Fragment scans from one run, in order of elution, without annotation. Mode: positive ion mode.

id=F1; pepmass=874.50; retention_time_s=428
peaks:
112.892 : 46
820.305 : 42
838.501 : 32
851.406 : 40
852.025 : 75
852.411 : 54
853.052 : 29
853.487 : 32
854.355 : 32
858.447 : 32
859.052 : 57
859.692 : 32
860.477 : 100
861.359 : 27
861.476 : 32
861.543 : 35
862.311 : 30
863.450 : 54
863.997 : 41
864.385 : 38
864.494 : 33
865.376 : 41
865.484 : 38
866.409 : 49
870.454 : 73
870.997 : 38
871.448 : 38
872.466 : 46

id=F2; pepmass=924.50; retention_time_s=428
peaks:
112.893 : 3
904.408 : 3
905.482 : 100
906.202 : 5
906.276 : 6
906.491 : 43
907.248 : 3
907.502 : 11
908.257 : 6
908.465 : 10
909.116 : 6
909.282 : 5
912.474 : 6
917.408 : 3
917.443 : 6
918.495 : 3
919.480 : 3
920.422 : 3
922.012 : 6
922.952 : 3

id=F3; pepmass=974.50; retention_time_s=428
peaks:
890.271 : 32
920.434 : 20
950.621 : 25
960.555 : 22
961.550 : 61
961.876 : 62
962.193 : 37
962.521 : 28
963.515 : 44
964.502 : 22
964.594 : 29
966.375 : 39
967.509 : 29
967.856 : 28
968.865 : 46
969.530 : 22
969.843 : 26
970.562 : 26
972.558 : 48
972.606 : 100

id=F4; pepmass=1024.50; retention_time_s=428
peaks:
1001.494 : 32
1002.334 : 41
1003.567 : 53
1004.119 : 58
1004.413 : 47
1005.101 : 77
1005.450 : 68
1005.558 : 41
1005.800 : 47
1005.915 : 65
1006.124 : 53
1006.494 : 53
1009.502 : 71
1009.724 : 47
1009.929 : 98
1010.115 : 91
1010.325 : 68
1010.533 : 50
1013.131 : 41
1014.122 : 41
1014.521 : 65
1014.734 : 41
1015.492 : 100
1018.111 : 59
1018.369 : 80
1021.314 : 53
1021.786 : 53
1022.743 : 83

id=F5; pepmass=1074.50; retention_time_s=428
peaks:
949.426 : 15
963.397 : 20
993.443 : 21
1018.152 : 16
1041.118 : 16
1041.354 : 16
1041.478 : 21
1050.508 : 16
1054.521 : 16
1054.782 : 21
1055.509 : 16
1056.719 : 37
1058.342 : 21
1059.431 : 43
1060.252 : 32
1060.688 : 27
1060.730 : 16
1064.156 : 32
1064.464 : 59
1064.844 : 100
1065.154 : 49
1065.505 : 27
1065.856 : 21
1066.732 : 38
1067.350 : 21
1068.305 : 16
1071.814 : 16
1072.140 : 16

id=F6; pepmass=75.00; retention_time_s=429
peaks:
53.001 : 12
53.038 : 4
56.050 : 4
59.050 : 100
60.041 : 9
61.035 : 17
69.043 : 31
70.063 : 7
72.078 : 4
73.064 : 3

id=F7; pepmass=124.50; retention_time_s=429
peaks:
55.053 : 18
56.048 : 11
58.064 : 94
59.049 : 9
59.070 : 21
65.038 : 29
67.053 : 7
70.065 : 10
72.081 : 7
73.063 : 16
77.037 : 19
79.053 : 10
81.066 : 14
91.054 : 12
92.055 : 8
93.057 : 12
103.053 : 10
108.077 : 7
109.009 : 19
114.091 : 33
115.055 : 7
117.056 : 7
118.083 : 100
119.090 : 11
120.077 : 7
121.028 : 19
121.099 : 9
122.094 : 14

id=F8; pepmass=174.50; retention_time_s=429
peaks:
69.069 : 24
73.064 : 20
77.039 : 25
81.069 : 20
91.056 : 21
93.064 : 20
106.067 : 17
115.052 : 18
117.068 : 22
118.063 : 20
119.081 : 27
133.065 : 23
135.044 : 43
135.103 : 25
138.066 : 23
141.076 : 24
144.084 : 19
146.063 : 23
149.024 : 100
149.118 : 24
151.108 : 18
153.126 : 18
155.085 : 33
157.093 : 26
162.111 : 77
163.039 : 24
163.063 : 20
163.113 : 23

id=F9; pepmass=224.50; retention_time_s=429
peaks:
59.059 : 11
60.080 : 18
85.028 : 69
91.053 : 13
115.055 : 17
117.065 : 16
118.065 : 47
128.053 : 8
129.069 : 11
130.066 : 14
132.079 : 10
142.068 : 13
143.075 : 14
144.080 : 27
145.096 : 14
146.060 : 73
147.062 : 11
149.022 : 33
159.065 : 8
159.090 : 8
165.052 : 13
170.060 : 23
187.098 : 27
188.071 : 100
189.075 : 17
205.158 : 30
217.109 : 9
220.186 : 11

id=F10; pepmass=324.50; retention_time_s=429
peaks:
87.045 : 7
89.060 : 72
112.895 : 10
131.069 : 6
133.085 : 100
134.087 : 10
149.024 : 9
173.150 : 7
174.998 : 6
177.111 : 40
188.071 : 8
195.120 : 6
197.930 : 6
199.168 : 10
221.136 : 14
239.148 : 14
247.150 : 11
265.162 : 9
283.171 : 25
295.167 : 6
301.136 : 14
305.156 : 16
308.191 : 7
311.163 : 14
314.186 : 6
317.115 : 10
319.137 : 6
321.134 : 17

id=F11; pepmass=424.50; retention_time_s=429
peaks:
87.043 : 4
89.059 : 5
111.043 : 4
133.085 : 8
155.070 : 4
177.113 : 3
207.033 : 3
217.109 : 3
221.085 : 4
261.134 : 5
305.160 : 3
323.169 : 3
367.197 : 4
404.196 : 10
405.159 : 5
409.150 : 5
411.223 : 100
412.228 : 31
413.235 : 8

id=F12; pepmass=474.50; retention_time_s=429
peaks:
120.081 : 23
147.064 : 18
221.088 : 17
233.166 : 31
261.163 : 27
341.018 : 50
342.020 : 15
429.091 : 34
430.094 : 18
445.118 : 69
445.263 : 50
446.122 : 27
447.122 : 14
450.184 : 24
451.185 : 79
452.187 : 19
453.246 : 73
453.746 : 28
462.279 : 19
463.157 : 28
463.293 : 100
464.239 : 22
464.299 : 24
465.190 : 13
467.202 : 23
469.203 : 30
469.267 : 18
472.232 : 17

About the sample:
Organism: Homo sapiens
Instrument: TripleTOF 5600+
Method: SWATH positive mode
Clinical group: NASH with hepatocellular carcinoma
Material: serum
Title: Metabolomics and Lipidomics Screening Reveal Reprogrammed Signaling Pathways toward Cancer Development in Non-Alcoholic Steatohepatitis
